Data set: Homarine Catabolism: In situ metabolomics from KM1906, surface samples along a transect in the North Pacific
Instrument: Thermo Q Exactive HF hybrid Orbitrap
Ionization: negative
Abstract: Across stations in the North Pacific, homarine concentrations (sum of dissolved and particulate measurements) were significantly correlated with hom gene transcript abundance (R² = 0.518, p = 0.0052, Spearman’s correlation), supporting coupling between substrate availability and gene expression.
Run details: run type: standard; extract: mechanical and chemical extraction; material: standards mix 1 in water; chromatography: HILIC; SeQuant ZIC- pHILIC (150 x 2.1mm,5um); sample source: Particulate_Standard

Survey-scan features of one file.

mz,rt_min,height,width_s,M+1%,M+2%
82.029,0.09,3.4e5,9,-,-
136.051,0.09,3.2e5,10,-,-
98.955,0.09,3.2e5,5,-,-
98.024,0.09,2.3e5,18,-,-
131.035,0.09,2.2e5,6,-,-
122.035,0.09,2.0e5,7,-,-
63.991,0.09,1.6e5,10,-,-
62.984,0.09,9.0e4,11,-,-
154.946,0.11,2.5e5,4,-,-
196.903,0.11,1.0e5,53,-,-
115.003,0.12,2.8e5,16,-,-
313.931,0.12,2.7e5,6,-,-
117.018,0.12,2.5e5,10,-,-
154.941,0.12,1.1e5,8,-,-
145.051,0.14,3.7e5,9,-,-
61.001,0.14,2.8e5,23,-,-
96.984,0.14,1.4e5,15,-,-
254.013,0.14,1.3e5,12,-,-
157.011,0.14,1.3e5,19,-,-
215.009,0.14,8.9e4,25,-,-
118.917,0.15,3.6e5,22,-,-
122.024,0.15,7.7e4,10,-,-
158.016,0.15,7.2e4,5,-,-
99.044,0.15,6.4e4,24,-,-
127.039,0.15,5.7e4,6,-,-
114.018,0.17,9.4e4,16,-,-
128.034,0.17,7.2e4,27,-,-
269.249,0.19,9.3e4,25,-,-
257.925,0.19,6.4e4,4,-,-
93.016,0.20,4.7e4,8,-,-
248.080,0.22,8.7e4,25,-,-
123.898,0.22,5.5e4,11,-,-
98.955,0.23,5.1e4,9,-,-
118.040,0.25,1.2e5,9,-,-
192.911,0.25,1.2e5,33,-,-
130.040,0.25,9.7e4,8,-,-
181.991,0.25,8.4e4,18,-,-
111.019,0.25,6.2e4,7,-,-
91.021,0.28,3.0e5,33,-,-
117.018,0.28,1.8e5,11,-,-
337.331,0.28,5.9e4,9,-,-
227.144,0.30,1.0e5,9,-,-
238.127,0.30,7.1e4,13,-,-
212.238,0.30,5.5e4,5,-,-
150.066,0.31,1.2e5,8,-,-
163.061,0.31,8.9e4,8,-,-
107.024,0.31,7.2e4,8,-,-
185.154,0.33,8.6e4,27,-,-
201.112,0.33,7.0e4,16,-,-
212.132,0.34,1.3e5,11,-,-
78.918,0.36,5.4e4,12,-,-
117.091,0.37,1.9e5,92,-,-
199.007,0.37,7.9e4,13,-,-
129.018,0.37,7.0e4,7,-,-
358.880,0.37,4.9e4,7,-,-
109.941,0.39,2.1e5,57,-,-
265.157,0.39,7.2e4,24,-,-
227.139,0.40,9.3e4,7,-,-
274.880,0.40,7.5e4,11,-,-
162.959,0.40,4.7e4,13,-,-
123.941,0.40,4.6e4,6,-,-
212.235,0.42,7.7e4,6,-,-
159.011,0.42,5.6e4,13,-,-
63.991,0.42,5.1e4,8,-,-
168.049,0.44,9.8e4,79,-,-
170.027,0.44,5.0e4,6,-,-
91.029,0.45,3.4e5,5,-,-
82.040,0.45,3.4e5,6,-,-
92.024,0.45,2.3e5,6,-,-
82.029,0.45,1.4e5,10,-,-
99.019,0.45,8.4e4,9,-,-
241.217,0.47,9.6e4,121,-,-
61.115,0.48,1.5e5,18,-,-
298.913,0.48,9.3e4,33,-,-
292.191,0.48,6.8e4,14,-,-
158.016,0.48,5.7e4,5,-,-
122.071,0.48,4.9e4,8,-,-
80.011,0.51,8.6e4,29,-,-
72.008,0.51,6.5e4,9,-,-
276.932,0.51,6.4e4,13,-,-
135.035,0.56,9.4e4,21,-,-
136.942,0.56,4.8e4,8,-,-
211.278,0.57,1.6e5,8,-,-
206.163,0.57,1.4e5,14,-,-
227.128,0.57,1.1e5,14,-,-
111.936,0.57,1.1e5,40,-,-
170.996,0.57,6.0e4,7,-,-
103.039,0.57,5.9e4,10,-,-
215.082,0.59,9.1e4,13,-,-
227.057,0.59,8.7e4,45,-,-
123.960,0.59,7.2e4,6,-,-
107.035,0.60,3.6e5,4,-,-
114.935,0.60,3.0e5,107,-,-
212.017,0.60,2.4e5,19,-,-
91.029,0.60,2.4e5,5,-,-
145.051,0.60,2.3e5,6,-,-
86.024,0.60,2.2e5,35,-,-
92.024,0.60,1.4e5,5,-,-
114.018,0.60,9.7e4,35,-,-
95.024,0.60,8.8e4,23,-,-
166.049,0.60,8.5e4,7,-,-
112.984,0.60,6.6e4,9,-,-
61.017,0.64,3.5e5,4,-,-
211.911,0.64,2.6e5,6,-,-
212.235,0.64,2.1e5,7,-,-
112.998,0.64,9.5e4,26,-,-
88.987,0.64,8.2e4,23,-,-
283.630,0.64,7.2e4,45,-,-
136.947,0.65,1.7e5,16,-,-
135.970,0.65,1.3e5,72,-,-
123.868,0.65,5.9e4,5,-,-
157.086,0.67,6.8e4,17,-,-
61.001,0.68,2.2e5,9,-,-
159.011,0.68,5.9e4,9,-,-
325.184,0.70,2.9e5,128,-,-
102.055,0.70,1.3e5,62,-,-
227.121,0.70,1.2e5,12,-,-
283.638,0.70,8.5e4,111,-,-
235.121,0.71,2.7e5,127,-,-
248.080,0.71,8.9e4,14,-,-
158.016,0.71,7.7e4,10,-,-
107.035,0.73,3.4e5,6,-,-
221.154,0.73,1.1e5,50,-,-
198.953,0.73,1.1e5,32,-,-
134.035,0.73,8.9e4,10,-,-
254.013,0.77,9.0e4,33,-,-
99.044,0.79,7.6e4,18,-,-
238.127,0.79,6.0e4,5,-,-
123.891,0.79,4.9e4,7,-,-
91.980,0.79,4.8e4,12,-,-
80.916,0.82,6.1e4,10,-,-
123.959,0.84,5.0e4,7,-,-
169.097,0.85,1.0e5,53,-,-
151.039,0.85,6.2e4,37,-,-
112.984,0.85,5.9e4,16,-,-
184.937,0.87,9.3e4,47,-,-
227.115,0.87,9.3e4,12,-,-
339.904,0.87,6.4e4,20,-,-
350.861,0.88,7.6e4,37,-,-
128.034,0.88,5.9e4,13,-,-
158.126,0.90,4.9e4,11,-,-
286.912,0.91,6.0e4,10,-,-
132.056,0.93,3.7e5,6,-,-
120.056,0.93,2.9e5,6,-,-
82.040,0.93,2.3e5,8,-,-
105.045,0.93,2.1e5,9,-,-
65.013,0.93,2.0e5,5,-,-
171.067,0.93,1.9e5,7,-,-
92.024,0.93,1.8e5,11,-,-
134.035,0.93,1.8e5,12,-,-
123.055,0.93,1.7e5,7,-,-
68.013,0.93,1.7e5,9,-,-
133.051,0.93,1.7e5,11,-,-
163.062,0.93,1.6e5,11,-,-
121.051,0.93,1.6e5,13,-,-
159.067,0.93,1.6e5,4,-,-
136.051,0.93,1.5e5,8,-,-
131.035,0.93,1.5e5,9,-,-
148.051,0.93,1.4e5,13,-,-
82.029,0.93,1.3e5,11,-,-
186.078,0.93,1.3e5,5,-,-
157.051,0.93,1.3e5,9,-,-
66.008,0.93,1.2e5,15,-,-
81.045,0.93,1.2e5,13,-,-
150.066,0.93,1.1e5,15,-,-
122.035,0.93,7.2e4,7,-,-
215.083,0.93,5.0e4,5,-,-
118.040,0.94,1.6e5,12,-,-
130.040,0.94,1.6e5,14,-,-
173.957,0.94,1.2e5,51,-,-
122.966,0.94,1.0e5,57,-,-
173.046,0.94,4.5e4,7,-,-
253.217,0.94,4.4e4,8,-,-
164.034,0.96,6.8e4,8,-,-
181.991,0.96,6.2e4,8,-,-
337.331,0.98,8.6e4,30,-,-
175.061,0.98,6.9e4,7,-,-
90.009,0.98,4.9e4,7,-,-
276.932,0.99,6.6e4,17,-,-
238.127,1.01,8.3e4,37,-,-
210.931,1.01,7.8e4,12,-,-
165.040,1.01,5.8e4,6,-,-
118.926,1.01,5.3e4,11,-,-
129.018,1.02,5.5e4,27,-,-
167.057,1.04,1.3e5,28,-,-
310.902,1.04,1.0e5,29,-,-
138.940,1.04,8.0e4,41,-,-
165.018,1.04,7.5e4,46,-,-
141.937,1.04,6.5e4,15,-,-
61.017,1.05,9.3e4,10,-,-
103.039,1.08,6.1e4,19,-,-
212.134,1.10,1.0e5,12,-,-
61.001,1.12,2.4e5,23,-,-
123.933,1.12,5.5e4,30,-,-
99.044,1.16,4.9e4,11,-,-
109.941,1.18,1.8e5,15,-,-
215.082,1.18,6.7e4,15,-,-
99.008,1.18,6.0e4,7,-,-
212.017,1.21,1.3e5,21,-,-
474.286,1.21,8.2e4,90,-,-
